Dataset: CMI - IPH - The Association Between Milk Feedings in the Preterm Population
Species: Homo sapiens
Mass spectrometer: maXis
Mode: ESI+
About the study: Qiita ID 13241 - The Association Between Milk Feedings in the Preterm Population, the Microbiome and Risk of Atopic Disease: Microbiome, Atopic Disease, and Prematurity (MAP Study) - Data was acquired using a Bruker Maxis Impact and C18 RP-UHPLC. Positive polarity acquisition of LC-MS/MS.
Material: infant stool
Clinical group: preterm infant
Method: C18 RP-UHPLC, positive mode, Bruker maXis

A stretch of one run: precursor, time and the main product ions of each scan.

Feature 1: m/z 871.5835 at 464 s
strong (>30%): 871.5839
weak (<5%): 277.2177 278.2232

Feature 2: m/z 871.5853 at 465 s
strong (>30%): 871.5843
weak (<5%): 277.2182 868.6244

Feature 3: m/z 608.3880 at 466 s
strong (>30%): 608.3879
medium (5-30%): 123.0424 163.0773 233.1904 337.1055 363.1774 407.2080 451.2337 495.2605 605.4496
weak (<5%): 157.0181 197.0797 295.1183 329.1565 365.1396 496.2549 605.3759 605.8856

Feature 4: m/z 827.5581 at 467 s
strong (>30%): 827.5578
weak (<5%): 234.1959 277.2188

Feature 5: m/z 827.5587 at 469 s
strong (>30%): 827.5577
weak (<5%): 233.1934

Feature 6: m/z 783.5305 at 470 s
strong (>30%): 783.5313
weak (<5%): 277.2178 781.4805

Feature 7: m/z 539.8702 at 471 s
strong (>30%): 121.0655 165.0918 233.1924 277.2177 363.1801 407.2091 451.2336 495.2585
medium (5-30%): 89.0612 97.0676 123.0415 133.0871 137.0600 139.0752 147.0816 181.0818 408.2122 496.2693

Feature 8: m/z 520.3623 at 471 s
strong (>30%): 121.0661 165.0916 233.1929 407.2067 451.2332 517.3239 517.8287
medium (5-30%): 93.0723 122.0689 123.0431 133.0878 147.0818 277.2179 363.1785 408.2130 495.2606 517.3945 518.3312

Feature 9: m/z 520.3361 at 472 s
strong (>30%): 520.3355
medium (5-30%): 121.0662 407.2082 451.2367 517.3251 517.8273
weak (<5%): 147.0803 165.0932 233.1933 277.2184 363.1813 364.1849 408.2181 452.2385 495.2647 496.2643 517.3979 518.3311

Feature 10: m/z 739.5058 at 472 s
strong (>30%): 739.5056
weak (<5%): 123.0449 736.5373

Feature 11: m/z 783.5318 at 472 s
strong (>30%): 783.5324
weak (<5%): 123.0419 137.0594 184.0770 195.1041 209.0807 237.1098 255.1261 277.2199 278.2225 295.1568 365.1381 411.3677 780.4670 781.4836

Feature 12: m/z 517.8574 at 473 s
strong (>30%): 515.3965
medium (5-30%): 87.0455 121.0656 123.0440 147.0816 195.0992 233.1928 234.1934 273.1709 277.2192 363.1814 407.2054 408.2061 451.2380 452.2358 495.2610
weak (<5%): 89.0614 137.0569

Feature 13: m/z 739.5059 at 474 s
strong (>30%): 739.5057
weak (<5%): 123.0428 411.3642 737.4977

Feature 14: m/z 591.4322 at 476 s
strong (>30%): 411.3662 412.3696
medium (5-30%): 413.3689 429.3794 589.4332
weak (<5%): 121.0660 157.1037 393.3541

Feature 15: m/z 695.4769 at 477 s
strong (>30%): 695.4778
weak (<5%): 97.0650 123.0434 181.0843 197.0798 209.0804 223.0916 255.1241 337.1109 365.1383 573.3828 633.4012 635.4186 693.4417

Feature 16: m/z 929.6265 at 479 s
strong (>30%): 929.6271
weak (<5%): 181.0814 233.1925 253.1124 277.2188 278.2271 295.1561

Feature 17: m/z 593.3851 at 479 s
strong (>30%): 411.3662 593.3827
medium (5-30%): 407.2065 412.3715 451.2339 590.4389
weak (<5%): 121.0663 137.0608 233.1917 277.2205 363.1804 408.2128 413.3717 495.2637 590.3752 590.8758 591.3822 591.4355

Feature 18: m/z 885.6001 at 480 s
strong (>30%): 885.6003
weak (<5%): 233.1917 234.1952 277.2173 278.2232

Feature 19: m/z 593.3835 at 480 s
strong (>30%): 411.3669 593.3832
medium (5-30%): 412.3696 451.2351 590.4413
weak (<5%): 121.0651 123.0424 181.0861 277.2192 363.1796 365.1397 407.2083 413.3727 495.2610 590.3738 590.8807 591.3897 591.4419

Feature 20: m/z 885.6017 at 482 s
strong (>30%): 885.6002
weak (<5%): 93.0722 123.0425 131.0748 137.0565 179.1070 197.0800 234.1953 235.1342 251.1290 253.1063 253.1419 277.2239 278.2218 295.1545 455.2271 497.2306 883.5837

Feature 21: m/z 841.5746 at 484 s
strong (>30%): 841.5745
weak (<5%): 123.0419 181.0840 209.0801 233.1902 278.2221 839.4818

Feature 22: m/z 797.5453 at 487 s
strong (>30%): 797.5461
weak (<5%): 123.0444 137.0586 163.0759 179.0684 181.0855 183.0698 184.0737 195.1015 251.1244 255.1178 307.1226 325.1644 343.1769 734.4298 793.5641 794.5809 795.4550

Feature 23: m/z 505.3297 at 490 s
strong (>30%): 505.3277
medium (5-30%): 121.0672 123.0448 233.1916 363.1802 407.2124 451.2358 502.3200
weak (<5%): 123.0805 125.0609 137.0553 203.1151 215.1273 271.1533 291.1569 408.2183 502.8271 503.3268

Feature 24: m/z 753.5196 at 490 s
strong (>30%): 753.5204
weak (<5%): 123.0423 123.0821 137.0592 165.0552 179.0703 181.0845 183.0641 195.1003 197.0813 255.1164 267.1183 277.2343 279.2232 295.1544 353.1959 385.1888 751.4991

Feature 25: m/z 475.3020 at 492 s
strong (>30%): 251.0480 307.1132 363.1765
medium (5-30%): 123.0426 123.0801 137.0606 177.1278 197.0823 209.0806 252.0497 255.1243 308.1146 364.1754 407.2100 408.2106 419.2363 473.2436 473.3330

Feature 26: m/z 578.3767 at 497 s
strong (>30%): 578.3770
medium (5-30%): 197.0790 283.2666 575.3646 575.4078
weak (<5%): 123.0438 123.0817 137.0597 195.0985 209.0798 237.1116 277.2165 337.1043 363.1794 407.2094 451.2340 495.2554 576.3092

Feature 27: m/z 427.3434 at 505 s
strong (>30%): 427.3408
medium (5-30%): 109.1023 121.1017 123.0814 123.1171 149.1348 163.0739 171.1175 181.0860 183.0631 195.0994 223.0993 237.1135
weak (<5%): 121.0668 143.0874 147.1170 179.0720 425.3500

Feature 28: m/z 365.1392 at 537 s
strong (>30%): 365.1379
medium (5-30%): 83.0866 95.0887 105.0341 121.0630 123.0454 193.0840 223.0945 237.1127 307.1517 363.1797 363.2164
weak (<5%): 145.0197 305.2090

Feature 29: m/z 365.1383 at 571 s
strong (>30%): 365.1374
medium (5-30%): 71.0872 83.0864 105.0334 121.0652 121.1009 123.0440 137.0571 163.0738 166.9852 193.0823 199.9662 209.0801 237.1107 305.1405 307.1570 309.1373 363.1772

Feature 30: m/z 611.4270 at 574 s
strong (>30%): 611.4268
medium (5-30%): 123.0424 181.0837 193.0849 209.0769 237.1117 295.1180 295.1537 423.3625 424.3684
weak (<5%): 137.0580 173.1529 195.1002 251.1263 253.1063 311.1466 323.1437 609.2973
